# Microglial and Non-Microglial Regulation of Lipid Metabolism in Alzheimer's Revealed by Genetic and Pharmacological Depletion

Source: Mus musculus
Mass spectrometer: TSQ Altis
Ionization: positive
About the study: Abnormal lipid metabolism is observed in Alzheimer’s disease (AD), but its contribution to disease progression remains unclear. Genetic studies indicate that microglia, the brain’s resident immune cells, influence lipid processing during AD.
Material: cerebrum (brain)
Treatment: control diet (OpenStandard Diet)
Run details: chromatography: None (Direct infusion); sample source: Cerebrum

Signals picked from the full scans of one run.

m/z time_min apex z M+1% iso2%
668.4 6.16 2.0e5 - - -
878.9 6.16 1.9e5 - - -
678.3 6.17 3.6e5 - - -
677.8 6.17 3.5e5 - - -
899.3 6.17 2.9e5 - - -
910.1 6.17 2.4e5 - - -
983.2 6.17 2.2e5 1 93 -
956.9 6.17 2.1e5 - - -
908.5 6.17 2.1e5 - - -
752.3 6.19 5.3e5 - - -
957.5 6.19 3.4e5 - - -
852.7 6.19 3.0e5 - - -
895.5 6.19 2.8e5 - - -
860.3 6.19 2.7e5 - - -
888.7 6.19 2.6e5 - - -
939.6 6.19 2.6e5 - - -
892.1 6.19 2.1e5 - - -
913.4 6.20 2.9e5 - - -
717.9 6.20 2.6e5 - - -
920.9 6.20 2.2e5 - - -
620.9 6.20 2.1e5 - - -
990.0 6.20 2.0e5 - - -
857.7 6.21 3.7e5 - - -
704.6 6.23 3.5e5 - - -
936.6 6.23 3.3e5 - - -
935.8 6.23 2.5e5 - - -
894.0 6.23 2.5e5 - - -
618.3 6.23 2.4e5 - - -
627.0 6.23 2.4e5 - - -
910.8 6.23 2.3e5 - - -
871.2 6.23 2.3e5 - - -
675.9 6.23 2.2e5 - - -
633.9 6.23 2.2e5 - - -
636.7 6.23 2.2e5 - - -
949.8 6.23 2.1e5 1 90 -
955.4 6.23 2.0e5 - - -
607.1 6.23 1.9e5 - - -
891.1 6.23 1.9e5 - - -
749.8 6.24 3.1e5 - - -
956.1 6.24 2.9e5 - - -
648.7 6.24 2.5e5 - - -
958.5 6.24 2.4e5 - - -
666.9 6.24 2.1e5 - - -
881.1 6.24 2.1e5 - - -
709.2 6.24 2.0e5 - - -
852.1 6.24 1.9e5 - - -
963.8 6.25 2.3e5 - - -
939.8 6.25 2.3e5 - - -
858.1 6.25 2.2e5 - - -
997.6 6.25 2.0e5 - - -
889.4 6.25 1.9e5 - - -
930.0 6.27 4.2e5 1 70 -
616.8 6.27 3.3e5 - - -
698.2 6.27 2.7e5 - - -
699.0 6.27 2.7e5 - - -
653.8 6.27 2.6e5 - - -
625.1 6.27 2.3e5 - - -
954.6 6.27 2.2e5 - - -
847.0 6.27 2.1e5 - - -
864.1 6.27 2.1e5 - - -
974.7 6.27 2.0e5 - - -
673.3 6.28 4.7e5 - - -
938.0 6.28 2.6e5 - - -
861.5 6.28 2.6e5 - - -
905.6 6.28 2.4e5 - - -
956.5 6.28 2.3e5 1 82 -
965.3 6.28 2.0e5 - - -
661.2 6.29 6.2e5 - - -
865.3 6.29 3.2e5 - - -
920.1 6.29 3.2e5 - - -
919.6 6.29 2.8e5 - - -
647.4 6.29 2.8e5 - - -
918.4 6.29 2.3e5 - - -
879.9 6.29 2.3e5 - - -
907.7 6.29 2.3e5 - - -
609.5 6.29 2.1e5 - - -
777.5 6.31 4.6e5 - - -
852.7 6.31 3.3e5 - - -
924.6 6.31 2.4e5 - - -
954.1 6.31 2.4e5 - - -
986.6 6.31 2.3e5 - - -
892.5 6.31 2.3e5 - - -
867.2 6.31 2.2e5 - - -
992.6 6.31 2.1e5 - - -
836.6 6.32 9.8e5 - - -
658.0 6.32 2.3e5 - - -
690.2 6.32 2.0e5 - - -
749.4 6.33 5.5e5 - - -
825.6 6.33 3.6e5 - - -
635.5 6.33 3.3e5 - - -
982.7 6.33 3.3e5 - - -
856.1 6.33 2.4e5 - - -
906.7 6.33 2.2e5 - - -
985.6 6.33 2.1e5 - - -
715.3 6.35 3.4e5 - - -
860.7 6.35 2.7e5 - - -
875.2 6.35 2.4e5 - - -
877.2 6.35 1.9e5 - - -
683.5 6.36 8.5e5 - - -
885.5 6.36 5.0e5 - - -
884.8 6.36 4.8e5 - - -
822.3 6.36 3.4e5 - - -
863.1 6.36 2.8e5 - - -
945.9 6.36 2.7e5 - - -
942.1 6.36 2.7e5 - - -
844.1 6.36 2.6e5 - - -
887.2 6.36 2.5e5 - - -
860.0 6.36 2.2e5 - - -
879.4 6.36 2.2e5 - - -
655.0 6.36 2.2e5 - - -
998.4 6.36 2.1e5 1 87 -
959.8 6.36 2.0e5 - - -
744.7 6.37 9.3e5 - - -
995.7 6.37 2.6e5 - - -
917.5 6.37 2.2e5 - - -
990.6 6.37 2.1e5 1 97 -
727.7 6.39 1.1e6 - - -
711.1 6.39 3.8e5 - - -
669.1 6.39 3.7e5 - - -
901.2 6.39 3.6e5 - - -
869.4 6.39 3.2e5 - - -
713.4 6.39 3.2e5 - - -
665.0 6.39 2.0e5 - - -
620.0 6.39 2.0e5 - - -
967.1 6.39 1.9e5 - - -
730.3 6.40 3.7e5 - - -
748.8 6.40 3.4e5 - - -
645.0 6.40 2.4e5 - - -
642.4 6.40 2.2e5 - - -
907.3 6.40 1.9e5 - - -
826.3 6.41 2.7e5 - - -
921.7 6.41 2.6e5 - - -
667.4 6.41 2.3e5 - - -
919.4 6.41 2.2e5 - - -
987.5 6.41 2.0e5 1 84 -
932.9 6.41 2.0e5 - - -
668.3 6.41 2.0e5 - - -
923.9 6.41 1.9e5 - - -
913.4 6.43 3.4e5 - - -
958.3 6.43 2.4e5 - - -
990.9 6.43 2.3e5 - - -
674.7 6.44 3.5e5 - - -
611.1 6.44 2.6e5 - - -
960.7 6.44 2.0e5 - - -
846.8 6.45 3.2e5 - - -
825.4 6.45 2.7e5 - - -
872.0 6.45 2.6e5 1 79 -
866.2 6.45 2.2e5 - - -
753.3 6.47 4.0e5 - - -
655.5 6.47 3.9e5 - - -
898.8 6.47 2.8e5 - - -
823.1 6.47 2.8e5 - - -
948.8 6.47 2.6e5 - - -
945.4 6.47 2.0e5 - - -
749.3 6.48 3.5e5 - - -
860.5 6.48 2.8e5 - - -
940.8 6.48 2.6e5 - - -
933.6 6.48 2.5e5 - - -
677.1 6.48 2.2e5 - - -
967.7 6.48 2.2e5 - - -
637.8 6.48 2.1e5 - - -
906.4 6.48 2.0e5 - - -
960.2 6.48 2.0e5 - - -
746.9 6.49 4.2e5 - - -
881.6 6.49 3.4e5 - - -
726.4 6.49 2.8e5 - - -
982.3 6.49 2.3e5 - - -
623.0 6.49 2.3e5 - - -
903.3 6.49 2.2e5 - - -
940.3 6.49 2.1e5 - - -
902.3 6.49 2.0e5 - - -
948.2 6.49 1.9e5 - - -
903.7 6.51 4.4e5 - - -
640.9 6.51 2.3e5 - - -
911.6 6.52 4.7e5 1 72 -
911.1 6.52 2.1e5 - - -
908.1 6.52 2.1e5 - - -
676.7 6.52 2.0e5 - - -
996.3 6.52 1.9e5 - - -
977.9 6.52 1.9e5 - - -
979.7 6.53 2.9e5 - - -
664.3 6.53 2.5e5 - - -
724.9 6.53 2.0e5 - - -
995.8 6.53 1.9e5 - - -
685.6 6.55 8.0e5 - - -
854.3 6.55 3.1e5 - - -
824.9 6.55 2.7e5 - - -
704.0 6.55 2.6e5 - - -
900.1 6.55 2.5e5 - - -
954.9 6.55 2.4e5 - - -
627.2 6.55 2.4e5 - - -
962.8 6.55 2.1e5 - - -
951.5 6.55 1.9e5 - - -
710.3 6.56 3.1e5 - - -
892.1 6.56 2.5e5 - - -
894.8 6.56 2.5e5 - - -
951.1 6.56 2.1e5 - - -
623.7 6.56 2.1e5 - - -
897.5 6.57 4.6e5 - - -
898.1 6.57 3.9e5 - - -
675.8 6.57 3.0e5 - - -
939.5 6.57 2.5e5 - - -
901.0 6.57 2.4e5 - - -
920.7 6.57 2.3e5 - - -
880.3 6.57 2.1e5 - - -
877.0 6.57 2.0e5 - - -
961.7 6.57 1.9e5 - - -
669.2 6.59 3.4e5 - - -
868.0 6.59 2.4e5 - - -
625.8 6.59 2.3e5 - - -
617.7 6.60 3.7e5 - - -
905.0 6.60 2.8e5 - - -
861.3 6.60 2.2e5 - - -
980.4 6.60 2.0e5 - - -
823.1 6.61 2.5e5 - - -
824.0 6.61 2.4e5 - - -
826.2 6.61 2.4e5 - - -
838.1 6.61 2.4e5 - - -
879.7 6.61 2.3e5 - - -
601.5 6.63 1.5e6 - - -
955.5 6.63 3.0e5 - - -
721.7 6.63 2.6e5 - - -
862.2 6.63 2.1e5 - - -
991.4 6.63 2.0e5 - - -
937.7 6.63 2.0e5 - - -
711.6 6.64 3.5e5 - - -
658.8 6.64 2.5e5 - - -
844.1 6.64 2.2e5 - - -
633.2 6.64 2.1e5 - - -
865.7 6.65 6.6e5 - - -
611.5 6.65 2.9e5 - - -
869.9 6.65 2.7e5 - - -
606.9 6.65 2.3e5 - - -
859.1 6.65 2.1e5 - - -
988.1 6.65 2.1e5 - - -
664.6 6.65 1.9e5 - - -
897.8 6.67 3.0e5 - - -
884.1 6.67 2.4e5 - - -
973.7 6.67 2.1e5 - - -
903.0 6.67 2.0e5 - - -
887.6 6.68 5.8e5 - - -
671.0 6.68 3.7e5 - - -
627.1 6.68 2.2e5 - - -
639.1 6.68 2.0e5 - - -
831.0 6.68 1.9e5 - - -
925.5 6.69 2.9e5 - - -
644.1 6.69 2.6e5 - - -
717.0 6.69 2.1e5 - - -
837.1 6.69 1.9e5 - - -
939.7 6.71 3.5e5 - - -
938.1 6.71 3.5e5 - - -
883.4 6.71 2.0e5 - - -
928.8 6.71 2.0e5 - - -
913.1 6.71 2.0e5 - - -
968.4 6.71 2.0e5 - - -
966.8 6.72 3.1e5 - - -
704.8 6.72 2.5e5 - - -
618.9 6.72 2.1e5 - - -
902.0 6.72 2.1e5 - - -
880.7 6.73 2.9e5 - - -
895.9 6.75 2.4e5 - - -
953.8 6.75 2.4e5 - - -
890.4 6.75 2.4e5 - - -
715.7 6.76 4.6e5 - - -
846.8 6.76 3.0e5 - - -
867.7 6.76 2.7e5 - - -
857.1 6.76 2.2e5 - - -
719.4 6.77 3.0e5 - - -
635.3 6.77 2.9e5 - - -
846.2 6.77 2.4e5 - - -
965.7 6.77 2.2e5 - - -
900.4 6.79 2.6e5 - - -
660.7 6.79 2.4e5 - - -
971.9 6.79 2.3e5 - - -
968.0 6.80 3.6e5 - - -
749.9 6.80 3.4e5 - - -
621.6 6.80 2.3e5 - - -
881.4 6.80 2.0e5 - - -
686.0 6.81 3.4e5 - - -
727.8 6.81 3.3e5 - - -
730.2 6.81 3.0e5 - - -
690.3 6.81 2.6e5 - - -
914.1 6.81 2.6e5 - - -
827.4 6.83 3.3e5 - - -
903.5 6.83 2.4e5 - - -
918.5 6.84 3.2e5 - - -
708.8 6.84 2.8e5 - - -
926.9 6.84 1.9e5 - - -
948.1 6.84 1.9e5 - - -
876.5 6.85 3.2e5 - - -
657.9 6.87 2.7e5 - - -
908.6 6.87 2.2e5 - - -
830.1 6.88 2.8e5 - - -
697.9 6.88 2.1e5 - - -
911.9 6.91 5.7e5 - - -
613.7 6.91 2.8e5 - - -
726.9 6.91 2.2e5 - - -
863.9 6.93 2.2e5 - - -
903.1 6.93 2.0e5 - - -
829.2 6.95 2.6e5 - - -
